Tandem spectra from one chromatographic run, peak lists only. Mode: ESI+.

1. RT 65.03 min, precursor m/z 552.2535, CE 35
372.306	2
393.384	1
405.258	7
423.374	9
431.332	4
477.204	7
534.254	100

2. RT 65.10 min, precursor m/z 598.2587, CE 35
341.235	1
437.233	6
438.261	2
469.216	3
491.187	3
492.337	1
548.459	1
566.253	100
567.270	21
581.426	1

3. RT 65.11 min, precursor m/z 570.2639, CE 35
181.081	1
274.072	2
338.203	2
423.315	100
424.276	22
441.173	11
442.351	2
495.306	7
496.435	2
552.315	2

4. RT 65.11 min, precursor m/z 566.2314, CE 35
257.179	11
271.119	3
291.263	11
334.167	4
419.285	20
436.758	14
437.372	100
491.239	19
522.303	3
548.252	17

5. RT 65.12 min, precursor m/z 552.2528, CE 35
372.340	5
393.306	1
405.240	7
423.297	8
431.297	3
477.318	6
534.285	100

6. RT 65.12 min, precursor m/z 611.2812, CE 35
393.158	11
399.165	12
464.200	9
481.246	16
482.402	6
557.341	8
561.417	6
575.321	43
579.516	5
593.303	100

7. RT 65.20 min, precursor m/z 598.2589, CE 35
341.316	4
367.264	2
419.198	1
437.355	8
491.357	5
520.429	2
523.378	2
548.393	6
566.278	100
580.418	2

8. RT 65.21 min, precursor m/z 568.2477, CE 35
259.232	23
388.167	17
420.311	32
421.310	79
422.297	23
438.250	41
439.252	82
493.444	38
549.490	18
550.357	100

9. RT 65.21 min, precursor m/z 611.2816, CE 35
393.227	8
399.183	11
464.285	9
481.271	42
482.276	11
535.148	13
557.254	7
575.311	41
579.480	7
593.259	100

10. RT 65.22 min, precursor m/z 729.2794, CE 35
279.194	13
304.100	4
305.226	7
322.128	17
433.298	6
451.312	26
582.376	15
599.926	33
600.533	100
711.316	10

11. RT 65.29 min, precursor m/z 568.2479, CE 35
259.198	31
293.195	27
388.361	26
420.287	70
421.326	64
422.234	51
438.342	28
439.275	98
493.304	36
550.357	100

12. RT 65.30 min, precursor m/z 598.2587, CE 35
291.077	3
341.283	11
367.240	4
419.409	3
437.320	19
463.310	4
491.210	17
520.316	5
548.351	13
566.273	100

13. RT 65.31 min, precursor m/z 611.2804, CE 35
393.178	11
453.232	12
464.278	12
481.268	68
482.343	19
535.309	22
557.341	11
575.390	37
579.371	13
593.297	100

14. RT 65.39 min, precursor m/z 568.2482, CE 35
184.101	18
293.315	38
369.289	33
388.332	30
420.268	71
421.318	66
422.244	72
439.380	73
493.357	49
550.349	100

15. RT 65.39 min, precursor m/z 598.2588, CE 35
341.226	10
367.301	4
419.281	5
437.223	23
463.417	4
491.306	21
520.371	7
523.327	4
548.350	13
566.254	100

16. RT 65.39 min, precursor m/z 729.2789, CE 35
253.125	2
279.147	11
305.072	5
322.194	14
433.355	3
451.221	24
582.385	12
599.555	14
600.399	100
711.423	6

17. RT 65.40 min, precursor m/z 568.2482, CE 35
259.196	32
293.152	36
369.253	41
388.248	37
421.507	65
422.268	71
439.246	78
493.237	43
550.334	100
551.317	58

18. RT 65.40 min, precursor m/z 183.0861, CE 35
69.032	4
99.052	3
111.040	3
129.005	12
141.911	3
146.995	66
164.983	100

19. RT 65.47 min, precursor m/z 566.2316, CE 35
271.060	3
293.289	3
334.170	5
386.278	3
419.244	100
420.238	4
437.177	26
491.238	18
522.387	6
548.328	7

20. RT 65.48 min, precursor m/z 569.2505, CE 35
259.178	31
293.133	32
369.212	33
388.167	37
421.307	46
422.276	86
439.305	56
493.258	41
550.347	100
551.325	65

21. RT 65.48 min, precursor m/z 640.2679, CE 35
331.200	6
461.240	100
475.390	37
479.345	35
493.245	71
511.180	53
564.874	7
565.514	38
608.350	37
622.369	16

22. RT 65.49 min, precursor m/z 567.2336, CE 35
334.124	7
419.301	100
420.265	31
437.212	29
438.279	5
491.259	21
492.341	7
522.334	7
548.346	10
549.356	6

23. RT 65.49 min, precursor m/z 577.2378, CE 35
401.255	63
402.327	10
403.393	12
407.371	7
448.142	9
541.280	14
542.327	7
559.249	100
560.430	11
567.634	7

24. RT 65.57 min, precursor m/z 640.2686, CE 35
331.251	5
443.276	4
461.259	100
475.338	37
479.305	28
493.248	72
511.262	57
565.287	40
608.361	36
622.261	18

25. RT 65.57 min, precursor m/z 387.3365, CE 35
132.996	1
160.044	1
176.152	12
188.056	100
208.126	3
231.276	5
286.285	5
299.262	4
328.296	97
369.428	2

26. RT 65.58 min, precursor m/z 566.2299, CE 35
271.174	10
272.173	6
334.168	5
419.268	100
420.332	7
436.677	5
437.354	29
491.310	83
522.493	33
548.366	18

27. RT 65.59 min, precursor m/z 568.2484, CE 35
259.219	16
293.166	22
369.232	24
388.323	18
421.444	42
422.342	55
439.263	47
493.284	36
550.333	100
551.391	40

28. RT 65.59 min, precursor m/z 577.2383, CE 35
401.260	80
402.345	7
403.370	16
407.237	15
430.290	7
431.166	7
513.393	7
541.301	20
559.313	100
560.436	8

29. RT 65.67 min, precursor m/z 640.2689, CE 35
331.286	5
461.255	100
475.332	33
479.426	34
493.234	71
494.259	5
511.171	58
565.323	41
608.313	33
622.512	16

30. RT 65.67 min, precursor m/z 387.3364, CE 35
133.025	1
160.060	1
176.032	12
188.079	97
208.139	3
231.226	7
286.351	5
299.337	3
328.276	100
369.287	3

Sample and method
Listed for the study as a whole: Petroselinum crispum, blank sample
Acquired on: LTQ-FT (Thermo Fisher Scientific)
Run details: treatment: cultivation shelf grown, 34S labeled; tissue: root; organism: Petroselinum crispum; cultivar: Paramount
Project: LC-MS analysis of parsley
Accession: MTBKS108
